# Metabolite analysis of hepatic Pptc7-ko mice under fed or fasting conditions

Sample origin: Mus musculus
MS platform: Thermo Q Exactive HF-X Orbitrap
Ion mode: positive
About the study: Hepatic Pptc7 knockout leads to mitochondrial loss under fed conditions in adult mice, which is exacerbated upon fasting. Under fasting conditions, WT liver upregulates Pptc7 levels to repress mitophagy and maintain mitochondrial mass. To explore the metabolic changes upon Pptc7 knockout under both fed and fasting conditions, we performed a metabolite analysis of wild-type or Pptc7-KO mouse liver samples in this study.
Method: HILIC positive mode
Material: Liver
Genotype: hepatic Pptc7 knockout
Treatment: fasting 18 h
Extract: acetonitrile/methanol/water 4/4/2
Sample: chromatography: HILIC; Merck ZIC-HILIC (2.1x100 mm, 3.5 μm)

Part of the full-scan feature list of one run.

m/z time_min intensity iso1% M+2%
74.0607 9.87 3.0e5 - -
978.3197 9.89 1.5e6 36 16
370.2224 9.89 8.1e5 24 -
473.2647 9.89 4.3e5 28 -
708.5127 9.89 3.9e5 - -
368.2067 9.89 3.7e5 22 -
111.0920 9.89 3.4e5 - -
976.3049 9.90 2.5e6 40 -
167.0737 9.90 1.7e6 8 -
190.0256 9.90 1.3e6 - -
144.9822 9.90 1.1e6 - -
153.0328 9.90 8.3e5 - -
274.2739 9.90 7.1e5 19 -
416.2641 9.90 6.3e5 19 -
320.2066 9.90 5.5e5 26 -
998.2874 9.90 4.2e5 43 -
111.0556 9.90 4.0e5 - -
360.2379 9.90 3.8e5 - -
288.2895 9.90 3.5e5 - -
366.1911 9.90 2.9e5 24 -
460.2694 9.90 2.9e5 36 -
261.1445 9.91 6.9e5 - -
120.0810 9.91 2.8e5 - -
974.2894 9.92 9.0e5 44 -
100.0874 9.92 6.4e5 - -
116.1073 9.92 5.1e5 - -
146.9803 9.92 4.7e5 - -
176.1645 9.93 1.5e6 12 -
950.2893 9.93 9.3e5 37 15
101.0715 9.93 4.3e5 - -
230.2478 9.94 4.6e5 16 -
105.0427 9.96 1.9e6 - -
186.1125 9.96 1.2e6 11 -
247.0577 9.96 1.0e6 7 -
948.2740 9.96 5.8e5 45 -
356.2067 9.97 3.2e6 18 -
359.1035 9.97 2.0e6 12 4
241.0295 9.97 6.3e5 - -
381.0855 9.97 5.9e5 - -
157.0608 9.98 2.1e6 7 -
132.0769 9.98 1.9e6 - -
302.1420 9.98 5.5e5 - -
120.0478 9.98 3.7e5 - -
414.2486 9.98 3.1e5 31 -
148.0968 9.99 1.8e6 8 -
211.1053 9.99 1.4e6 8 -
808.1465 9.99 1.2e6 33 11
315.1087 9.99 1.1e6 15 -
114.0666 9.99 9.2e5 - -
84.0814 9.99 6.0e5 - -
922.2582 9.99 5.4e5 39 16
117.0661 9.99 4.7e5 - -
830.1286 9.99 4.4e5 37 -
126.0915 9.99 3.3e5 - -
632.0743 9.99 3.3e5 20 -
128.0707 9.99 2.8e5 - -
285.0982 9.99 2.7e5 - -
610.0926 10.00 9.7e5 20 -
100.0762 10.00 6.8e5 - -
183.0434 10.00 5.3e5 - -
220.1181 10.00 3.0e5 - -
143.0816 10.01 2.4e6 6 -
232.1543 10.02 1.3e6 12 -
101.0715 10.02 4.5e5 - -
129.1023 10.02 3.2e5 - -
113.1076 10.02 2.6e5 - -
130.1592 10.03 3.3e5 - -
69.0454 10.03 2.8e5 - -
157.1699 10.03 2.6e5 - -
164.0740 10.04 1.9e6 8 -
147.0474 10.04 1.5e6 - -
169.9858 10.04 1.5e6 - -
102.0918 10.04 1.2e6 - -
305.0472 10.04 1.2e6 - -
190.1187 10.04 1.1e6 - -
368.0944 10.04 6.2e5 - -
358.2950 10.04 5.7e5 - -
118.1228 10.04 4.9e5 - -
241.1546 10.04 3.8e5 - -
189.1597 10.04 2.6e5 - -
246.0219 10.05 8.5e5 - -
144.0655 10.05 5.4e5 - -
212.0950 10.06 2.0e6 - -
127.0504 10.06 6.0e5 - -
894.2272 10.06 4.7e5 - -
476.2287 10.06 3.9e5 - -
413.9975 10.06 3.4e5 - -
191.1025 10.06 3.1e5 - -
134.0812 10.07 2.5e6 - -
648.0628 10.07 6.4e5 - -
302.0872 10.07 6.0e5 - -
330.0098 10.07 5.4e5 - -
147.0223 10.07 4.5e5 - -
273.0183 10.07 4.5e5 - -
163.9778 10.07 4.4e5 - -
149.9998 10.07 4.1e5 - -
400.0289 10.07 4.0e5 - -
270.0100 10.07 3.7e5 - -
125.9300 10.08 2.7e6 - -
203.9331 10.08 2.0e6 - -
189.0306 10.08 8.3e5 - -
204.3166 10.08 6.1e5 - -
828.5505 10.08 4.0e5 63 -
539.0224 10.08 2.6e5 - -
398.0333 10.09 3.1e6 - -
700.5766 10.09 3.3e5 - -
110.0077 10.09 2.6e5 - -
773.0773 10.10 3.1e6 23 29
126.1137 10.10 2.7e6 - -
125.9317 10.10 1.9e6 - -
203.9367 10.10 1.3e6 - -
144.0520 10.10 4.4e5 - -
354.0788 10.10 4.2e5 - -
395.0250 10.10 2.7e5 - -
169.9858 10.12 2.5e6 - -
780.5507 10.12 1.4e6 - -
393.0777 10.12 9.4e5 - -
768.1212 10.12 6.9e5 62 -
505.0583 10.12 6.0e5 - -
211.0125 10.12 5.9e5 - -
948.1288 10.12 5.2e5 - -
699.5789 10.12 4.6e5 - -
804.5507 10.12 4.1e5 64 -
823.1133 10.12 3.1e5 - -
518.0926 10.12 3.1e6 12 20
813.6028 10.12 1.4e6 73 -
688.5881 10.12 1.2e6 - -
630.0733 10.12 8.9e5 - -
689.5871 10.12 8.7e5 - -
168.0480 10.12 7.8e5 - -
938.6167 10.12 7.2e5 71 -
697.1015 10.12 5.7e5 68 -
145.0445 10.13 1.0e6 - -
814.1036 10.13 6.5e5 153 -
884.6235 10.13 5.2e5 - -
127.0191 10.14 3.0e6 - -
126.3690 10.14 2.1e6 - -
125.6762 10.14 2.1e6 - -
204.8385 10.14 2.0e6 - -
203.4117 10.14 2.0e6 - -
332.1451 10.14 7.8e5 - -
149.0379 10.14 7.6e5 - -
876.6099 10.14 6.4e5 73 -
168.0451 10.14 6.0e5 - -
80.9645 10.14 4.9e5 - -
130.0221 10.14 3.4e5 - -
643.1069 10.14 3.4e5 - -
350.1017 10.15 1.4e6 - -
100.1121 10.16 4.2e5 - -
663.1189 10.17 1.5e6 - -
407.2390 10.17 1.1e6 - -
538.1041 10.17 6.2e5 - -
788.1324 10.17 6.0e5 - -
145.0496 10.18 2.7e6 7 -
413.0898 10.18 1.1e6 - -
102.0915 10.18 7.7e5 - -
372.0836 10.18 4.1e5 - -
202.6438 10.18 3.9e5 - -
866.1948 10.18 3.6e5 - -
144.1020 10.19 2.2e6 - -
126.0551 10.19 1.1e6 - -
266.0552 10.19 6.5e5 - -
560.0856 10.19 5.9e5 - -
252.0539 10.19 5.2e5 - -
367.1498 10.20 1.6e6 16 -
104.9927 10.20 9.8e5 - -
282.1001 10.20 6.8e5 - -
326.0309 10.20 3.9e5 - -
138.0565 10.20 2.9e5 - -
136.0618 10.22 2.5e6 - -
168.0326 10.22 1.9e6 - -
148.0968 10.22 8.8e5 - -
161.0921 10.22 6.4e5 - -
596.0771 10.22 6.0e5 - -
346.2225 10.23 2.2e6 18 -
259.0924 10.23 2.1e6 - -
575.1421 10.23 2.1e6 20 -
204.3120 10.23 2.0e6 - -
88.0762 10.23 1.0e6 - -
597.1249 10.23 3.6e5 - -
232.1543 10.23 3.0e5 - -
435.0717 10.23 2.9e5 - -
144.0656 10.23 2.5e5 - -
127.0504 10.23 2.5e5 - -
758.5694 10.24 1.9e6 53 26
105.0427 10.24 1.7e6 - -
806.5688 10.24 1.1e6 51 -
784.5829 10.24 5.4e5 - -
332.0384 10.24 5.1e5 - -
100.0873 10.24 4.9e5 - -
390.2485 10.24 4.7e5 - -
783.5717 10.24 4.7e5 - -
288.2896 10.24 4.2e5 - -
146.0813 10.24 4.2e5 - -
665.4599 10.24 3.8e5 - -
400.3420 10.24 3.7e5 - -
426.3579 10.24 3.4e5 - -
332.3310 10.24 3.4e5 - -
348.0705 10.24 2.8e5 - -
786.5983 10.24 2.5e5 - -
